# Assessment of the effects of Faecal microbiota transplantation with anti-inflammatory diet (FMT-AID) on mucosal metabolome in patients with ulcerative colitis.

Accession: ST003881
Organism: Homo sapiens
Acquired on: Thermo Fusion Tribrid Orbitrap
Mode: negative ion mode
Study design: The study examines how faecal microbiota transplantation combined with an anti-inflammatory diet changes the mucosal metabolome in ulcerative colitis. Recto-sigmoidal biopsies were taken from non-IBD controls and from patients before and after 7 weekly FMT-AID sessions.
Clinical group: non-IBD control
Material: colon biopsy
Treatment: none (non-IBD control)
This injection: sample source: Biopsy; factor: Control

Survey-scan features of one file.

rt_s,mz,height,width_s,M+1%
749,166.9243,5.5e4,85,-
749,91.0131,3.7e4,25,-
749,233.8611,1.3e4,41,-
749,257.0070,1.3e4,64,-
749,438.5668,1.2e4,37,-
749,281.8636,1.2e4,50,-
749,240.9288,1.1e4,53,-
749,299.9243,9.1e3,59,-
749,176.8841,8.1e3,28,-
749,148.9496,6.1e3,11,-
750,91.0050,4.0e4,30,-
750,315.8335,2.9e4,60,-
750,331.8462,8.7e3,20,-
750,184.0615,8.1e3,23,-
752,271.9294,1.7e4,64,-
752,94.9249,1.7e4,57,-
752,346.0560,1.2e4,57,-
752,171.8310,1.0e4,32,-
752,131.9514,9.4e3,53,-
752,271.8350,7.6e3,21,-
754,211.9181,5.4e4,52,-
754,136.8916,4.4e4,50,-
754,201.8892,2.9e4,37,-
754,547.9575,2.8e4,28,-
754,138.9800,2.7e4,71,-
754,289.9343,1.8e4,46,-
754,136.9644,1.8e4,75,-
754,203.8863,1.6e4,41,-
754,135.8947,1.5e4,73,-
754,279.8667,1.3e4,43,-
754,561.9728,7.5e3,7,-
754,132.9000,6.8e3,18,-
756,255.8222,5.0e4,48,-
756,170.8708,1.7e4,75,-
756,112.9716,1.3e4,53,-
756,121.9044,1.1e4,64,-
756,269.8380,9.0e3,12,-
756,126.8809,8.8e3,59,-
756,261.9395,8.6e3,60,-
756,235.8582,7.9e3,36,-
756,316.5319,6.3e3,16,-
758,132.8677,8.7e4,70,-
758,267.8481,5.1e4,55,-
758,221.8425,3.7e4,57,-
758,160.8419,3.1e4,63,-
758,193.9519,2.4e4,64,-
758,317.8305,2.1e4,55,-
758,116.9143,9.0e3,23,-
759,177.9569,3.0e4,71,-
759,219.9516,2.7e4,66,-
759,187.8738,1.2e4,48,-
759,223.8396,9.6e3,23,-
759,174.9605,9.0e3,55,-
759,228.9030,6.1e3,18,-
761,257.8193,5.5e4,43,-
761,91.0048,5.1e4,18,-
761,205.8397,4.8e4,44,-
761,134.8659,3.2e4,60,-
761,162.8390,2.8e4,59,-
761,92.9278,2.4e4,55,-
761,125.8730,1.7e4,59,-
761,154.8984,1.2e4,55,-
761,168.9907,7.5e3,30,-
761,223.9511,7.5e3,20,-
763,265.8510,7.2e4,59,-
763,219.8454,5.5e4,61,-
763,134.8647,5.5e4,60,-
763,207.8368,4.1e4,50,-
763,231.8807,1.0e4,47,-
763,155.8655,9.7e3,46,-
763,197.8079,9.1e3,44,-
763,314.0236,9.0e3,25,-
763,628.0566,7.8e3,20,-
763,162.0488,7.5e3,27,-
763,85.0293,6.7e3,43,-
765,163.8973,4.6e4,73,-
765,167.8366,4.2e4,43,-
765,169.8335,3.4e4,44,-
765,259.8163,2.0e4,41,-
765,171.8319,1.5e4,37,-
765,127.8701,1.2e4,57,-
765,269.8451,9.5e3,48,-
765,281.8544,9.0e3,52,-
765,195.8109,7.5e3,18,-
765,211.0612,6.9e3,14,-
765,617.9597,6.5e3,36,-
766,209.8338,1.2e4,57,-
766,189.8707,9.9e3,59,-
766,194.0540,8.0e3,18,-
766,324.5294,7.2e3,20,-
768,165.8943,1.6e4,66,-
768,152.9253,6.3e3,23,-
770,153.8685,1.6e4,52,-
770,229.0120,9.3e3,57,-
770,219.8627,8.7e3,43,-
770,237.0617,7.6e3,20,-
770,221.8518,7.0e3,37,-
772,215.8685,5.7e4,61,-
772,217.8656,3.8e4,55,-
772,146.9232,3.1e4,16,-
772,119.9074,2.8e4,77,-
772,154.9186,8.9e3,57,-
772,174.8290,8.6e3,30,-
772,224.9993,8.4e3,12,-
772,162.9337,7.0e3,25,-
772,183.1026,6.2e3,11,-
774,325.5372,1.2e4,64,-
774,164.8361,8.5e3,54,-
774,223.8488,6.8e3,20,-
775,140.0117,8.8e3,84,-
775,361.8724,8.6e3,39,-
775,246.9366,7.7e3,52,-
775,91.0990,5.8e3,36,-
775,157.8628,5.7e3,14,-
777,180.8996,2.2e4,89,-
777,136.8630,2.2e4,43,-
777,89.0149,1.1e4,16,-
777,652.0817,5.6e3,16,-
782,170.9442,9.6e3,20,-
782,197.0819,6.9e3,18,-
784,297.8619,5.9e3,18,-
786,90.9932,2.7e4,16,-
786,137.8989,7.3e3,57,-
786,153.0556,6.9e3,28,-
786,393.8498,6.6e3,27,-
788,185.8750,1.0e4,57,-
788,90.9970,1.0e4,46,-
788,163.0611,5.5e3,11,-
790,154.9748,1.5e4,30,-
791,136.8629,1.5e4,16,-
791,390.8745,6.7e3,21,-
793,89.0256,1.9e4,25,-
793,90.9953,1.3e4,77,-
793,211.0612,6.1e3,11,-
795,89.0255,2.2e4,29,-
795,117.9357,7.3e3,23,-
801,154.9747,1.6e4,18,-
801,375.8443,9.5e3,41,-
801,628.0566,7.4e3,15,-
802,89.0336,1.6e4,27,-
804,237.0617,7.2e3,29,-
804,141.0304,6.7e3,23,-
804,174.9822,5.7e3,21,-
804,162.9823,5.0e3,13,-
804,305.9177,4.7e3,12,-
806,89.0146,1.7e4,12,-
806,490.8175,8.4e3,66,-
806,178.0509,4.8e3,12,-
808,225.1133,9.0e3,46,-
808,112.9718,6.3e3,16,-
808,153.0556,5.6e3,15,-
809,174.9603,7.5e3,27,-
811,317.8306,6.3e3,12,-
811,197.0820,6.3e3,23,-
811,253.0831,5.8e3,20,-
811,272.9674,5.5e3,30,-
811,226.0651,5.3e3,25,-
811,310.8707,4.9e3,14,-
813,89.0337,1.5e4,18,-
813,617.9596,5.3e3,30,-
816,259.9097,5.3e3,20,-
820,91.0990,5.9e3,23,-
820,309.8797,4.9e3,12,-
822,154.9749,2.0e4,28,-
822,91.2349,7.3e3,20,-
822,90.7730,7.0e3,16,-
822,84.9905,6.2e3,16,-
825,248.9096,7.8e3,12,-
825,181.0506,5.5e3,21,-
827,89.0255,2.8e4,18,-
827,489.8295,5.6e3,7,-
827,194.0458,5.6e3,12,-
827,207.0682,5.0e3,12,-
831,162.0771,4.7e3,12,-
